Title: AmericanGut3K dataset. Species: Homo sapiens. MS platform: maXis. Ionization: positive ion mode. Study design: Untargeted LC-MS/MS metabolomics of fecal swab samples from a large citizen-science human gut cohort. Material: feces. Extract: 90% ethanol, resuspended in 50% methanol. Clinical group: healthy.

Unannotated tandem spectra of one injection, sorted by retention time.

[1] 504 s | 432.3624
Mz 83.0837 Int 79; Mz 85.1062 Int 60; Mz 98.9841 Int 999; Mz 116.9968 Int 92; Mz 124.0843 Int 51; Mz 136.0853 Int 79; Mz 136.1170 Int 56; Mz 147.1161 Int 41; Mz 167.0667 Int 44; Mz 183.2069 Int 51; Mz 187.0587 Int 44; Mz 189.0829 Int 41; Mz 191.1057 Int 243; Mz 197.0145 Int 43; Mz 198.9875 Int 46; Mz 219.0362 Int 60; Mz 242.0222 Int 51; Mz 267.1742 Int 125; Mz 289.7849 Int 41; Mz 311.2991 Int 48; Mz 319.1010 Int 53; Mz 327.0385 Int 62; Mz 363.2347 Int 41; Mz 416.2866 Int 43; Mz 430.2894 Int 75; Mz 430.3734 Int 113; Mz 432.3643 Int 240

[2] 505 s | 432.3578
Mz 98.9843 Int 999; Mz 116.9942 Int 87; Mz 151.0763 Int 43; Mz 152.0837 Int 47; Mz 153.0856 Int 44; Mz 157.1242 Int 47; Mz 164.0840 Int 111; Mz 166.0986 Int 91; Mz 167.0742 Int 53; Mz 177.2077 Int 42; Mz 189.0895 Int 54; Mz 191.1063 Int 194; Mz 192.1117 Int 165; Mz 267.1680 Int 65; Mz 357.2762 Int 40; Mz 432.3599 Int 229

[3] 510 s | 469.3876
Mz 89.0584 Int 37; Mz 135.1187 Int 63; Mz 139.1025 Int 37; Mz 155.1082 Int 33; Mz 177.1680 Int 37; Mz 231.2139 Int 34; Mz 247.2478 Int 28; Mz 284.2808 Int 47; Mz 422.7197 Int 34; Mz 425.3253 Int 56; Mz 439.2922 Int 24; Mz 449.4044 Int 31; Mz 450.3873 Int 24; Mz 464.9903 Int 37; Mz 466.4233 Int 31; Mz 466.5367 Int 172; Mz 467.2578 Int 59; Mz 467.3298 Int 352; Mz 467.5492 Int 72; Mz 469.3896 Int 999

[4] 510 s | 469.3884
Mz 147.1151 Int 33; Mz 270.2506 Int 37; Mz 466.5274 Int 46; Mz 467.3341 Int 753; Mz 467.5374 Int 31; Mz 469.3875 Int 999

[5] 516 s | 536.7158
Mz 87.0442 Int 175; Mz 99.0398 Int 85; Mz 100.0834 Int 90; Mz 117.0922 Int 999; Mz 118.0943 Int 118; Mz 135.1024 Int 116; Mz 146.1151 Int 278; Mz 175.1323 Int 579; Mz 176.1408 Int 90; Mz 176.7900 Int 82; Mz 186.1236 Int 260; Mz 199.1749 Int 85; Mz 213.1103 Int 80; Mz 215.1460 Int 183; Mz 227.1243 Int 80; Mz 233.1756 Int 270; Mz 251.0483 Int 170; Mz 251.1975 Int 95; Mz 282.2794 Int 726; Mz 284.2849 Int 88; Mz 291.2139 Int 167; Mz 307.1045 Int 121; Mz 331.7354 Int 88; Mz 349.2606 Int 111; Mz 355.0764 Int 82; Mz 389.2532 Int 82; Mz 398.7732 Int 88; Mz 419.2230 Int 116

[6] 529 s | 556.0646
Mz 81.0311 Int 270; Mz 85.1075 Int 46; Mz 87.0455 Int 96; Mz 99.0825 Int 107; Mz 101.0973 Int 85; Mz 108.0865 Int 68; Mz 117.0921 Int 999; Mz 118.0940 Int 73; Mz 124.0899 Int 61; Mz 146.1141 Int 134; Mz 153.0715 Int 46; Mz 157.1281 Int 62; Mz 166.1367 Int 68; Mz 175.1324 Int 399; Mz 177.1454 Int 47; Mz 186.1249 Int 428; Mz 215.1505 Int 205; Mz 233.1218 Int 45; Mz 233.1758 Int 231; Mz 273.1832 Int 60; Mz 283.2618 Int 47; Mz 291.2156 Int 91; Mz 348.8481 Int 53; Mz 389.2479 Int 46; Mz 389.2897 Int 47; Mz 447.2939 Int 69; Mz 553.3889 Int 56; Mz 554.3904 Int 45

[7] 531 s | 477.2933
Mz 98.9851 Int 999; Mz 109.1033 Int 80; Mz 116.9955 Int 144; Mz 163.9451 Int 107; Mz 165.0954 Int 153; Mz 175.1274 Int 107; Mz 196.1760 Int 70; Mz 209.1131 Int 116; Mz 251.0398 Int 74; Mz 267.1634 Int 77; Mz 268.0345 Int 70; Mz 283.2488 Int 95; Mz 297.2092 Int 74; Mz 307.1090 Int 141; Mz 309.0956 Int 67; Mz 335.3339 Int 77; Mz 365.1715 Int 331; Mz 377.3748 Int 74; Mz 383.1814 Int 67; Mz 406.1858 Int 67; Mz 408.3059 Int 64; Mz 421.2276 Int 233; Mz 422.2421 Int 74; Mz 435.3546 Int 98; Mz 436.3576 Int 153; Mz 458.2765 Int 101; Mz 459.3036 Int 67; Mz 475.2899 Int 70

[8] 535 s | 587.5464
Mz 87.0413 Int 69; Mz 103.0768 Int 110; Mz 115.1097 Int 87; Mz 117.0916 Int 280; Mz 131.0296 Int 71; Mz 137.1055 Int 71; Mz 158.1307 Int 71; Mz 175.1388 Int 89; Mz 185.9461 Int 69; Mz 211.1482 Int 99; Mz 224.1725 Int 82; Mz 244.1655 Int 89; Mz 246.9210 Int 107; Mz 252.1726 Int 74; Mz 252.9291 Int 76; Mz 254.9188 Int 69; Mz 286.8199 Int 66; Mz 303.1684 Int 76; Mz 348.2667 Int 79; Mz 352.2517 Int 71; Mz 451.4094 Int 79; Mz 558.0137 Int 308; Mz 575.2327 Int 84; Mz 584.3989 Int 76; Mz 585.4259 Int 99; Mz 585.5017 Int 125; Mz 586.0354 Int 426; Mz 587.5484 Int 999

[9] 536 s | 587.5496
Mz 87.0432 Int 311; Mz 99.0797 Int 91; Mz 107.0833 Int 66; Mz 117.0893 Int 185; Mz 175.1342 Int 71; Mz 177.1314 Int 177; Mz 185.9442 Int 74; Mz 206.1658 Int 74; Mz 213.1483 Int 83; Mz 214.1487 Int 74; Mz 232.1640 Int 74; Mz 242.2241 Int 97; Mz 245.9375 Int 83; Mz 246.0103 Int 120; Mz 270.0035 Int 66; Mz 285.9574 Int 63; Mz 289.1996 Int 80; Mz 332.0217 Int 66; Mz 336.9392 Int 68; Mz 392.0319 Int 88; Mz 413.9675 Int 80; Mz 437.3442 Int 63; Mz 468.8059 Int 63; Mz 492.3143 Int 63; Mz 515.7332 Int 71; Mz 558.0197 Int 188; Mz 586.0488 Int 628; Mz 587.5549 Int 999

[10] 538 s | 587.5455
Mz 81.0354 Int 61; Mz 95.0884 Int 68; Mz 101.0575 Int 56; Mz 101.0962 Int 64; Mz 117.0908 Int 266; Mz 123.9960 Int 54; Mz 124.0135 Int 71; Mz 175.1315 Int 82; Mz 189.1268 Int 56; Mz 214.1430 Int 54; Mz 215.1435 Int 68; Mz 215.1802 Int 66; Mz 233.1789 Int 54; Mz 242.0696 Int 54; Mz 248.9282 Int 64; Mz 264.2675 Int 52; Mz 269.9482 Int 87; Mz 290.9276 Int 99; Mz 363.0602 Int 104; Mz 366.2669 Int 61; Mz 411.9763 Int 57; Mz 419.1161 Int 63; Mz 427.2807 Int 54; Mz 475.1895 Int 75; Mz 531.2581 Int 56; Mz 558.0131 Int 156; Mz 559.0249 Int 73; Mz 587.5489 Int 999

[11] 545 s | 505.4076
Mz 116.0735 Int 61; Mz 116.9943 Int 53; Mz 133.1039 Int 53; Mz 137.1372 Int 67; Mz 155.0692 Int 43; Mz 165.0938 Int 95; Mz 174.1349 Int 53; Mz 177.1628 Int 130; Mz 188.1183 Int 41; Mz 189.1384 Int 89; Mz 195.1185 Int 57; Mz 203.1790 Int 49; Mz 210.0237 Int 43; Mz 219.1737 Int 999; Mz 220.1803 Int 259; Mz 241.1021 Int 49; Mz 262.2462 Int 51; Mz 269.2249 Int 53; Mz 286.2468 Int 57; Mz 321.2063 Int 41; Mz 350.9506 Int 61; Mz 457.2775 Int 75; Mz 458.2844 Int 51; Mz 476.2871 Int 55; Mz 503.2322 Int 71; Mz 503.2873 Int 361; Mz 505.4073 Int 99

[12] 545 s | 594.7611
Mz 81.0292 Int 214; Mz 87.0470 Int 100; Mz 98.9840 Int 74; Mz 108.0826 Int 82; Mz 117.0914 Int 999; Mz 118.0926 Int 130; Mz 175.1341 Int 483; Mz 186.1254 Int 424; Mz 201.8170 Int 94; Mz 205.1530 Int 70; Mz 215.1416 Int 194; Mz 233.1696 Int 100; Mz 234.1804 Int 78; Mz 244.1655 Int 224; Mz 255.1576 Int 110; Mz 271.2083 Int 78; Mz 283.2692 Int 170; Mz 291.2178 Int 100; Mz 302.2267 Int 82; Mz 310.3079 Int 130; Mz 311.2913 Int 184; Mz 317.8874 Int 76; Mz 331.2077 Int 72; Mz 371.2412 Int 72; Mz 389.2524 Int 114; Mz 436.3786 Int 72; Mz 447.2933 Int 104; Mz 591.3587 Int 108

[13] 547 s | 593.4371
Mz 81.0321 Int 183; Mz 87.0444 Int 113; Mz 101.0923 Int 64; Mz 115.0742 Int 293; Mz 117.0909 Int 999; Mz 118.0983 Int 90; Mz 135.1068 Int 69; Mz 157.1021 Int 105; Mz 166.1403 Int 76; Mz 175.1341 Int 725; Mz 176.1382 Int 68; Mz 185.1212 Int 88; Mz 186.1222 Int 325; Mz 215.1422 Int 88; Mz 233.1734 Int 386; Mz 234.1761 Int 125; Mz 244.1680 Int 115; Mz 251.1829 Int 93; Mz 263.1983 Int 71; Mz 284.2655 Int 68; Mz 291.2131 Int 100; Mz 310.3099 Int 303; Mz 311.2928 Int 186; Mz 312.3059 Int 91; Mz 331.2348 Int 71; Mz 388.2492 Int 71; Mz 545.3649 Int 68; Mz 546.3577 Int 81

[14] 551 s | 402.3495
Mz 89.0601 Int 51; Mz 109.0997 Int 58; Mz 112.1187 Int 43; Mz 121.0674 Int 69; Mz 125.0630 Int 49; Mz 127.0382 Int 54; Mz 136.0502 Int 109; Mz 137.0593 Int 275; Mz 138.0673 Int 51; Mz 147.0401 Int 42; Mz 149.0995 Int 38; Mz 150.0700 Int 139; Mz 151.0792 Int 71; Mz 177.0918 Int 76; Mz 193.1030 Int 34; Mz 199.0428 Int 60; Mz 199.0751 Int 54; Mz 201.1279 Int 54; Mz 224.2039 Int 58; Mz 242.9339 Int 45; Mz 257.1525 Int 54; Mz 277.0806 Int 40; Mz 289.9476 Int 43; Mz 345.3194 Int 45; Mz 399.2661 Int 36; Mz 400.2709 Int 54; Mz 400.3976 Int 49; Mz 402.3500 Int 999

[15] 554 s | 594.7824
Mz 81.0321 Int 240; Mz 87.0467 Int 302; Mz 101.0949 Int 136; Mz 108.0851 Int 140; Mz 115.0742 Int 142; Mz 117.0904 Int 999; Mz 118.0963 Int 174; Mz 137.1047 Int 288; Mz 146.1119 Int 114; Mz 159.1385 Int 94; Mz 166.1290 Int 252; Mz 175.1333 Int 472; Mz 186.1234 Int 356; Mz 204.1530 Int 136; Mz 215.1478 Int 212; Mz 233.1747 Int 484; Mz 244.1625 Int 160; Mz 291.2158 Int 310; Mz 303.2071 Int 134; Mz 309.3298 Int 190; Mz 310.3201 Int 290; Mz 311.3106 Int 128; Mz 312.2969 Int 144; Mz 327.3433 Int 116; Mz 331.2102 Int 98; Mz 390.2594 Int 92; Mz 427.8020 Int 106; Mz 591.3901 Int 104

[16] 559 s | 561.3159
Mz 124.0873 Int 146; Mz 165.0724 Int 81; Mz 168.0918 Int 78; Mz 173.1577 Int 76; Mz 189.1773 Int 92; Mz 233.1795 Int 92; Mz 282.2797 Int 544; Mz 298.2411 Int 68; Mz 299.3094 Int 350; Mz 303.0634 Int 81; Mz 309.3363 Int 68; Mz 310.3117 Int 999; Mz 315.2736 Int 84; Mz 327.3325 Int 350; Mz 339.2967 Int 55; Mz 393.7396 Int 86; Mz 416.8124 Int 63; Mz 455.4342 Int 107; Mz 458.3888 Int 68; Mz 486.4020 Int 78; Mz 488.4909 Int 55; Mz 523.5722 Int 55; Mz 541.5446 Int 58; Mz 542.5063 Int 58; Mz 547.5270 Int 60; Mz 559.3759 Int 939; Mz 559.5129 Int 173; Mz 561.3199 Int 800

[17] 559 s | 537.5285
Mz 87.0403 Int 69; Mz 117.0923 Int 99; Mz 118.0925 Int 97; Mz 134.0897 Int 91; Mz 198.8866 Int 83; Mz 198.9145 Int 94; Mz 200.7984 Int 75; Mz 203.1259 Int 72; Mz 241.1197 Int 80; Mz 250.2365 Int 80; Mz 255.1815 Int 72; Mz 281.2897 Int 168; Mz 282.2818 Int 999; Mz 283.2831 Int 135; Mz 285.2973 Int 102; Mz 299.3157 Int 204; Mz 300.3150 Int 72; Mz 371.0956 Int 91; Mz 385.3320 Int 72; Mz 407.3608 Int 80; Mz 421.1291 Int 91; Mz 429.0733 Int 80; Mz 443.9645 Int 113; Mz 458.3445 Int 83; Mz 529.3914 Int 77; Mz 534.4785 Int 102; Mz 534.5742 Int 83; Mz 537.5350 Int 662

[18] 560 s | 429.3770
Mz 95.0842 Int 63; Mz 133.0988 Int 57; Mz 135.0872 Int 102; Mz 137.0969 Int 79; Mz 149.0995 Int 95; Mz 151.0744 Int 152; Mz 161.0587 Int 120; Mz 163.1118 Int 150; Mz 165.0519 Int 63; Mz 165.0919 Int 589; Mz 166.0988 Int 89; Mz 167.0696 Int 146; Mz 175.1061 Int 55; Mz 177.0928 Int 128; Mz 180.1854 Int 81; Mz 191.1064 Int 215; Mz 208.1040 Int 61; Mz 218.1148 Int 65; Mz 219.1409 Int 93; Mz 233.1699 Int 75; Mz 234.1531 Int 61; Mz 308.2158 Int 57; Mz 342.3058 Int 57; Mz 375.3150 Int 57; Mz 401.3428 Int 89; Mz 427.3063 Int 404; Mz 427.4037 Int 65; Mz 429.3738 Int 999

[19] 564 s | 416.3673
Mz 83.0841 Int 28; Mz 119.0847 Int 113; Mz 120.0864 Int 37; Mz 131.0792 Int 37; Mz 149.1024 Int 54; Mz 150.0683 Int 165; Mz 151.0761 Int 494; Mz 152.0796 Int 239; Mz 153.0877 Int 24; Mz 154.0838 Int 43; Mz 164.0870 Int 30; Mz 172.0340 Int 32; Mz 175.1042 Int 62; Mz 177.0875 Int 61; Mz 191.1096 Int 246; Mz 192.1075 Int 33; Mz 204.1077 Int 42; Mz 204.1552 Int 51; Mz 205.1230 Int 32; Mz 215.1809 Int 51; Mz 247.1788 Int 26; Mz 277.2127 Int 30; Mz 333.2964 Int 42; Mz 373.3279 Int 32; Mz 413.4847 Int 25; Mz 414.3004 Int 26; Mz 414.3332 Int 44; Mz 416.3665 Int 999

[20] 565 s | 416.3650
Mz 119.0827 Int 37; Mz 150.0679 Int 160; Mz 151.0763 Int 716; Mz 164.0802 Int 77; Mz 177.0936 Int 88; Mz 191.1081 Int 161; Mz 192.1099 Int 45; Mz 416.3649 Int 999

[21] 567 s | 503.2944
Mz 105.0688 Int 455; Mz 179.1291 Int 514; Mz 179.1779 Int 382; Mz 191.1470 Int 396; Mz 219.1739 Int 308; Mz 222.1451 Int 308; Mz 230.0737 Int 323; Mz 262.1345 Int 250; Mz 275.1961 Int 264; Mz 282.2757 Int 323; Mz 293.0979 Int 235; Mz 297.9466 Int 294; Mz 305.2922 Int 294; Mz 320.8616 Int 411; Mz 325.1965 Int 396; Mz 332.9806 Int 338; Mz 411.2731 Int 294; Mz 434.7116 Int 485; Mz 437.1959 Int 279; Mz 445.1936 Int 250; Mz 457.2775 Int 793; Mz 481.8184 Int 279; Mz 485.3394 Int 294; Mz 496.9033 Int 235; Mz 500.3706 Int 308; Mz 501.3305 Int 999; Mz 501.3838 Int 235; Mz 501.4424 Int 294

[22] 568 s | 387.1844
Mz 79.0567 Int 103; Mz 121.1033 Int 190; Mz 123.0154 Int 130; Mz 143.9747 Int 92; Mz 167.1432 Int 168; Mz 174.1135 Int 190; Mz 283.0281 Int 119; Mz 321.3117 Int 147; Mz 331.1626 Int 92; Mz 339.0145 Int 114; Mz 339.3498 Int 277; Mz 342.2024 Int 179; Mz 371.2188 Int 136; Mz 385.2557 Int 999; Mz 385.3602 Int 521

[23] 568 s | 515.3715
Mz 81.0327 Int 267; Mz 84.0446 Int 466; Mz 84.0835 Int 216; Mz 85.0988 Int 175; Mz 98.9830 Int 999; Mz 165.0913 Int 200; Mz 176.9599 Int 241; Mz 180.1142 Int 250; Mz 187.1255 Int 383; Mz 228.2362 Int 183; Mz 238.2584 Int 250; Mz 267.1720 Int 275; Mz 270.2837 Int 192; Mz 274.2661 Int 225; Mz 283.2616 Int 233; Mz 291.1180 Int 158; Mz 333.2735 Int 167; Mz 364.3306 Int 158; Mz 469.3120 Int 216; Mz 470.2946 Int 158; Mz 476.4832 Int 175; Mz 485.6845 Int 167; Mz 495.4590 Int 175; Mz 495.5078 Int 333; Mz 512.4297 Int 250; Mz 512.5024 Int 283; Mz 513.3890 Int 225; Mz 513.5081 Int 183

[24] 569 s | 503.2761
Mz 140.0697 Int 78; Mz 145.1231 Int 96; Mz 165.0569 Int 63; Mz 165.0929 Int 108; Mz 173.0644 Int 138; Mz 190.0921 Int 63; Mz 191.9276 Int 120; Mz 209.9928 Int 114; Mz 252.2475 Int 72; Mz 264.2613 Int 48; Mz 265.2825 Int 90; Mz 282.2814 Int 232; Mz 342.1747 Int 51; Mz 387.2227 Int 99; Mz 399.2244 Int 48; Mz 411.2754 Int 57; Mz 457.1886 Int 54; Mz 457.2576 Int 87; Mz 457.2776 Int 96; Mz 462.1159 Int 63; Mz 483.2718 Int 123; Mz 500.3619 Int 57; Mz 500.4235 Int 93; Mz 501.1461 Int 69; Mz 501.3158 Int 99; Mz 501.3892 Int 90; Mz 501.5392 Int 72; Mz 503.2828 Int 999

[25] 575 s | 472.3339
Mz 98.9823 Int 603; Mz 147.1211 Int 324; Mz 185.1257 Int 180; Mz 207.0954 Int 441; Mz 215.1746 Int 153; Mz 268.3039 Int 171; Mz 392.1878 Int 243; Mz 426.8211 Int 333; Mz 469.4442 Int 180; Mz 470.3870 Int 180; Mz 472.3325 Int 999

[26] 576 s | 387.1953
Mz 147.1167 Int 46; Mz 163.1520 Int 52; Mz 203.1080 Int 70; Mz 207.2163 Int 57; Mz 213.0911 Int 42; Mz 217.1982 Int 35; Mz 223.9898 Int 79; Mz 259.2428 Int 52; Mz 266.1398 Int 72; Mz 339.3449 Int 50; Mz 341.1918 Int 103; Mz 369.2543 Int 35; Mz 385.1999 Int 52; Mz 385.2514 Int 140; Mz 385.2964 Int 42; Mz 387.2009 Int 999

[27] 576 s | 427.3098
Mz 90.9727 Int 70; Mz 91.9802 Int 55; Mz 125.1283 Int 57; Mz 131.0793 Int 67; Mz 135.0826 Int 65; Mz 137.0955 Int 70; Mz 149.0973 Int 118; Mz 163.1127 Int 105; Mz 165.0885 Int 154; Mz 166.0930 Int 55; Mz 175.1474 Int 76; Mz 176.0818 Int 63; Mz 179.1057 Int 154; Mz 188.0874 Int 61; Mz 191.1032 Int 55; Mz 193.1220 Int 74; Mz 203.1441 Int 103; Mz 204.1114 Int 63; Mz 209.1166 Int 55; Mz 215.1775 Int 55; Mz 217.1956 Int 63; Mz 219.1398 Int 78; Mz 232.1481 Int 67; Mz 255.2820 Int 57; Mz 259.0790 Int 57; Mz 302.1647 Int 55; Mz 313.2476 Int 57; Mz 427.3036 Int 999

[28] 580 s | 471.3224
Mz 111.0799 Int 527; Mz 121.0122 Int 309; Mz 133.0912 Int 599; Mz 137.1331 Int 436; Mz 198.1391 Int 345; Mz 210.1167 Int 563; Mz 226.0691 Int 817; Mz 281.1075 Int 672; Mz 286.2014 Int 744; Mz 363.1797 Int 563; Mz 430.9583 Int 436; Mz 431.8474 Int 291; Mz 451.4189 Int 599; Mz 468.4184 Int 436; Mz 469.3518 Int 999; Mz 469.4113 Int 382

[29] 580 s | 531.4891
Mz 83.0844 Int 41; Mz 89.0605 Int 39; Mz 102.0948 Int 55; Mz 117.0920 Int 43; Mz 149.1331 Int 39; Mz 159.1119 Int 45; Mz 179.1575 Int 41; Mz 190.8966 Int 48; Mz 203.0915 Int 57; Mz 220.0886 Int 52; Mz 245.0956 Int 48; Mz 248.0731 Int 37; Mz 281.0551 Int 46; Mz 283.2271 Int 57; Mz 284.3004 Int 61; Mz 300.0764 Int 48; Mz 365.1030 Int 41; Mz 446.7150 Int 66; Mz 467.3402 Int 48; Mz 485.2941 Int 48; Mz 506.9830 Int 39; Mz 510.4963 Int 45; Mz 514.3303 Int 68; Mz 529.3452 Int 53; Mz 529.4374 Int 46; Mz 529.5289 Int 39; Mz 529.9197 Int 68; Mz 531.4829 Int 999

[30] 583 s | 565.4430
Mz 188.9133 Int 81; Mz 225.1557 Int 97; Mz 233.2194 Int 88; Mz 263.7054 Int 100; Mz 281.3042 Int 110; Mz 282.2805 Int 899; Mz 283.2815 Int 175; Mz 299.3120 Int 106; Mz 300.2889 Int 100; Mz 310.3112 Int 711; Mz 311.3117 Int 197; Mz 312.3271 Int 88; Mz 326.2355 Int 94; Mz 326.2694 Int 341; Mz 327.3289 Int 125; Mz 331.2194 Int 81; Mz 344.2755 Int 250; Mz 516.3142 Int 204; Mz 534.3240 Int 91; Mz 545.3196 Int 94; Mz 562.3324 Int 370; Mz 562.4006 Int 144; Mz 562.4916 Int 106; Mz 562.5466 Int 116; Mz 563.3618 Int 141; Mz 563.4081 Int 125; Mz 563.5392 Int 88; Mz 565.4488 Int 999

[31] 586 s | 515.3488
Mz 84.0449 Int 486; Mz 95.0839 Int 810; Mz 176.9666 Int 459; Mz 274.2649 Int 999; Mz 283.2592 Int 729; Mz 284.3098 Int 567; Mz 293.9256 Int 648; Mz 349.1949 Int 432; Mz 364.1404 Int 486; Mz 450.3249 Int 486; Mz 470.4385 Int 459; Mz 507.8029 Int 864; Mz 512.4241 Int 513; Mz 512.5546 Int 567; Mz 513.3878 Int 891; Mz 513.5190 Int 756

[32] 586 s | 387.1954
Mz 89.0562 Int 252; Mz 171.0158 Int 242; Mz 259.2098 Int 189; Mz 283.1470 Int 200; Mz 313.1709 Int 305; Mz 339.3537 Int 189; Mz 341.1925 Int 999; Mz 343.0544 Int 221; Mz 363.3365 Int 347; Mz 385.2265 Int 221; Mz 385.2652 Int 915; Mz 385.3051 Int 221

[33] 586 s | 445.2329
Mz 87.0436 Int 271; Mz 97.0986 Int 560; Mz 107.9675 Int 280; Mz 139.0777 Int 196; Mz 151.0717 Int 215; Mz 165.0895 Int 177; Mz 220.9565 Int 187; Mz 226.1176 Int 233; Mz 290.2161 Int 149; Mz 297.2687 Int 205; Mz 328.2021 Int 252; Mz 399.2314 Int 747; Mz 400.2384 Int 252; Mz 417.2549 Int 224; Mz 431.0974 Int 149; Mz 437.2126 Int 205; Mz 443.3282 Int 999

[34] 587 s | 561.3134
Mz 117.0885 Int 59; Mz 123.1114 Int 98; Mz 178.0939 Int 103; Mz 184.1712 Int 54; Mz 190.8966 Int 52; Mz 232.2069 Int 49; Mz 243.2665 Int 80; Mz 281.2528 Int 52; Mz 282.2791 Int 96; Mz 283.2838 Int 82; Mz 284.2968 Int 63; Mz 293.2115 Int 89; Mz 306.1440 Int 73; Mz 306.2789 Int 59; Mz 310.3094 Int 54; Mz 325.2851 Int 68; Mz 335.7999 Int 87; Mz 339.1180 Int 52; Mz 459.3522 Int 68; Mz 515.3256 Int 70; Mz 536.3619 Int 61; Mz 558.3667 Int 63; Mz 558.5215 Int 70; Mz 559.1120 Int 59; Mz 559.3036 Int 98; Mz 559.3774 Int 999; Mz 559.4716 Int 91; Mz 559.5367 Int 218

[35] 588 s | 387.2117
Mz 80.9442 Int 568; Mz 173.1541 Int 379; Mz 175.0895 Int 310; Mz 215.1914 Int 431; Mz 243.1175 Int 465; Mz 283.1484 Int 930; Mz 296.2908 Int 431; Mz 306.1153 Int 431; Mz 341.2014 Int 999; Mz 342.2017 Int 396; Mz 367.1857 Int 327; Mz 384.2848 Int 413; Mz 385.1870 Int 310; Mz 385.2532 Int 964

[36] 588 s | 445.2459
Mz 139.0785 Int 43; Mz 221.1386 Int 48; Mz 294.7599 Int 32; Mz 341.1949 Int 37; Mz 359.1895 Int 52; Mz 399.2323 Int 124; Mz 399.2615 Int 62; Mz 400.2346 Int 44; Mz 437.0209 Int 73; Mz 443.2086 Int 82; Mz 443.3281 Int 363; Mz 445.2395 Int 999

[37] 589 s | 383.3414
Mz 95.0806 Int 66; Mz 111.1142 Int 78; Mz 117.0979 Int 78; Mz 119.0631 Int 93; Mz 163.1117 Int 84; Mz 172.1016 Int 75; Mz 173.1096 Int 144; Mz 174.1186 Int 123; Mz 185.1057 Int 72; Mz 187.1212 Int 114; Mz 200.1247 Int 60; Mz 201.1381 Int 63; Mz 204.1243 Int 60; Mz 235.0962 Int 84; Mz 268.9981 Int 54; Mz 277.1406 Int 63; Mz 322.3190 Int 63; Mz 381.3293 Int 60; Mz 383.3450 Int 999

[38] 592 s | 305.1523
Mz 85.1040 Int 54; Mz 260.8197 Int 79; Mz 271.1118 Int 51; Mz 305.1568 Int 999

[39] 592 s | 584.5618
Mz 95.0893 Int 116; Mz 121.1027 Int 51; Mz 175.1286 Int 70; Mz 209.1525 Int 62; Mz 237.1592 Int 49; Mz 241.2154 Int 62; Mz 251.2371 Int 53; Mz 261.1659 Int 69; Mz 280.2943 Int 76; Mz 293.1991 Int 56; Mz 298.2634 Int 49; Mz 298.3112 Int 176; Mz 315.1355 Int 51; Mz 340.3178 Int 130; Mz 434.8262 Int 48; Mz 548.5516 Int 134; Mz 549.5465 Int 88; Mz 557.2811 Int 48; Mz 565.5543 Int 51; Mz 566.5576 Int 317; Mz 567.5528 Int 99; Mz 581.2653 Int 83; Mz 581.4624 Int 116; Mz 581.5445 Int 63; Mz 582.2822 Int 86; Mz 582.3693 Int 171; Mz 582.4563 Int 56; Mz 584.5663 Int 999

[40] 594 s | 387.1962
Mz 108.0882 Int 45; Mz 188.0260 Int 49; Mz 203.1388 Int 53; Mz 214.1720 Int 61; Mz 330.1695 Int 59; Mz 341.1931 Int 141; Mz 344.2121 Int 63; Mz 385.2556 Int 297; Mz 385.3494 Int 88; Mz 387.1983 Int 999

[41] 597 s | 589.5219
Mz 115.0723 Int 69; Mz 133.1043 Int 63; Mz 143.0858 Int 100; Mz 175.1347 Int 66; Mz 187.1509 Int 66; Mz 224.0263 Int 60; Mz 224.9799 Int 66; Mz 246.9286 Int 100; Mz 290.9219 Int 110; Mz 291.2164 Int 56; Mz 311.3181 Int 53; Mz 331.9547 Int 63; Mz 389.1899 Int 85; Mz 391.3694 Int 50; Mz 543.3659 Int 147; Mz 551.3713 Int 85; Mz 555.4818 Int 69; Mz 568.5608 Int 63; Mz 573.3805 Int 69; Mz 586.0336 Int 69; Mz 586.5161 Int 63; Mz 586.9240 Int 72; Mz 587.4142 Int 144; Mz 587.4583 Int 60; Mz 587.5504 Int 560; Mz 587.9257 Int 81; Mz 589.5225 Int 999

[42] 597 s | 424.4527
Mz 87.0461 Int 24; Mz 137.0925 Int 29; Mz 181.9549 Int 39; Mz 195.1179 Int 51; Mz 200.2004 Int 41; Mz 203.1270 Int 51; Mz 223.1287 Int 32; Mz 228.2321 Int 25; Mz 233.1853 Int 25; Mz 256.2511 Int 33; Mz 285.2499 Int 36; Mz 358.2830 Int 28; Mz 363.1761 Int 36; Mz 379.3266 Int 38; Mz 407.3325 Int 26; Mz 422.4362 Int 33; Mz 424.4549 Int 999

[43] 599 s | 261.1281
Mz 237.8858 Int 100; Mz 261.1313 Int 999

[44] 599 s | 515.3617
Mz 256.2665 Int 30; Mz 293.1349 Int 69; Mz 311.2935 Int 62; Mz 351.2246 Int 43; Mz 393.2025 Int 56; Mz 399.2357 Int 47; Mz 469.3255 Int 105; Mz 474.2797 Int 45; Mz 512.2626 Int 49; Mz 512.3779 Int 34; Mz 513.1478 Int 32; Mz 513.3317 Int 32; Mz 515.3547 Int 999

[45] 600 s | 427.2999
Mz 90.9777 Int 161; Mz 158.9644 Int 95; Mz 159.1158 Int 63; Mz 165.0938 Int 124; Mz 173.0917 Int 55; Mz 177.1702 Int 58; Mz 193.0794 Int 78; Mz 205.1189 Int 86; Mz 247.1477 Int 52; Mz 289.2260 Int 109; Mz 312.1572 Int 101; Mz 371.3713 Int 69; Mz 386.9716 Int 66; Mz 409.2799 Int 95; Mz 424.9770 Int 52; Mz 425.1755 Int 55; Mz 425.2884 Int 69; Mz 425.4492 Int 52; Mz 425.4757 Int 124; Mz 427.3017 Int 999

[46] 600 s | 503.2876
Mz 87.0572 Int 29; Mz 164.8755 Int 26; Mz 165.9303 Int 39; Mz 170.0503 Int 47; Mz 224.1730 Int 38; Mz 306.2056 Int 28; Mz 371.7848 Int 26; Mz 399.2414 Int 59; Mz 412.2441 Int 46; Mz 443.3331 Int 33; Mz 457.2811 Int 70; Mz 458.2474 Int 39; Mz 468.3839 Int 39; Mz 476.2971 Int 49; Mz 501.3389 Int 54; Mz 501.4605 Int 28; Mz 503.2824 Int 999

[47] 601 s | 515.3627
Mz 167.0700 Int 40; Mz 171.0098 Int 64; Mz 175.1361 Int 38; Mz 218.9231 Int 35; Mz 257.2631 Int 139; Mz 267.1772 Int 55; Mz 280.0604 Int 31; Mz 288.8409 Int 33; Mz 311.8024 Int 31; Mz 345.6881 Int 44; Mz 354.8109 Int 44; Mz 398.8026 Int 33; Mz 423.3025 Int 51; Mz 444.8221 Int 62; Mz 469.3004 Int 40; Mz 471.3060 Int 48; Mz 473.0225 Int 33; Mz 473.0739 Int 40; Mz 476.9821 Int 40; Mz 489.8090 Int 31; Mz 499.3476 Int 31; Mz 513.3428 Int 46; Mz 513.5292 Int 57; Mz 515.3565 Int 999

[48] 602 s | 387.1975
Mz 205.2036 Int 87; Mz 286.0370 Int 47; Mz 319.0355 Int 50; Mz 341.1976 Int 92; Mz 342.1992 Int 50; Mz 343.2072 Int 57; Mz 344.9874 Int 45; Mz 350.1555 Int 55; Mz 351.2643 Int 59; Mz 384.7591 Int 45; Mz 385.1302 Int 47; Mz 385.1882 Int 79; Mz 385.2560 Int 434; Mz 385.3105 Int 107; Mz 385.3719 Int 52; Mz 387.1994 Int 999

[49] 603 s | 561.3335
Mz 99.0446 Int 22; Mz 117.0933 Int 46; Mz 181.1248 Int 41; Mz 205.1640 Int 35; Mz 226.9428 Int 26; Mz 262.2217 Int 31; Mz 281.2967 Int 64; Mz 282.2791 Int 76; Mz 294.9579 Int 32; Mz 299.3177 Int 37; Mz 305.8455 Int 26; Mz 310.3094 Int 105; Mz 391.2257 Int 72; Mz 399.1000 Int 44; Mz 401.2132 Int 22; Mz 416.2462 Int 29; Mz 427.3534 Int 32; Mz 457.2805 Int 116; Mz 515.2027 Int 29; Mz 515.3212 Int 117; Mz 516.3224 Int 36; Mz 536.3657 Int 35; Mz 555.3461 Int 22; Mz 556.4227 Int 21; Mz 558.3406 Int 32; Mz 559.3801 Int 507; Mz 559.5159 Int 165; Mz 561.3268 Int 999

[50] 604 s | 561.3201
Mz 90.9766 Int 38; Mz 158.9638 Int 79; Mz 161.1801 Int 52; Mz 177.1305 Int 45; Mz 203.1055 Int 73; Mz 226.9581 Int 52; Mz 237.1240 Int 51; Mz 282.2732 Int 75; Mz 309.3197 Int 63; Mz 310.3162 Int 154; Mz 323.1141 Int 38; Mz 327.3325 Int 77; Mz 334.1574 Int 42; Mz 389.3145 Int 47; Mz 421.2053 Int 38; Mz 457.2554 Int 42; Mz 474.2496 Int 38; Mz 501.3243 Int 38; Mz 513.3820 Int 45; Mz 515.3140 Int 103; Mz 516.3378 Int 40; Mz 557.3496 Int 38; Mz 558.3934 Int 38; Mz 558.5217 Int 72; Mz 559.3818 Int 924; Mz 559.5139 Int 204; Mz 561.3246 Int 999

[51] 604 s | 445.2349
Mz 154.9888 Int 262; Mz 168.1843 Int 184; Mz 180.1125 Int 213; Mz 183.0167 Int 155; Mz 192.1465 Int 204; Mz 261.2507 Int 281; Mz 291.1926 Int 233; Mz 299.1540 Int 165; Mz 301.1451 Int 242; Mz 307.3057 Int 175; Mz 333.2394 Int 184; Mz 399.2171 Int 155; Mz 399.2507 Int 194; Mz 443.2980 Int 999; Mz 443.3534 Int 194; Mz 443.4367 Int 339
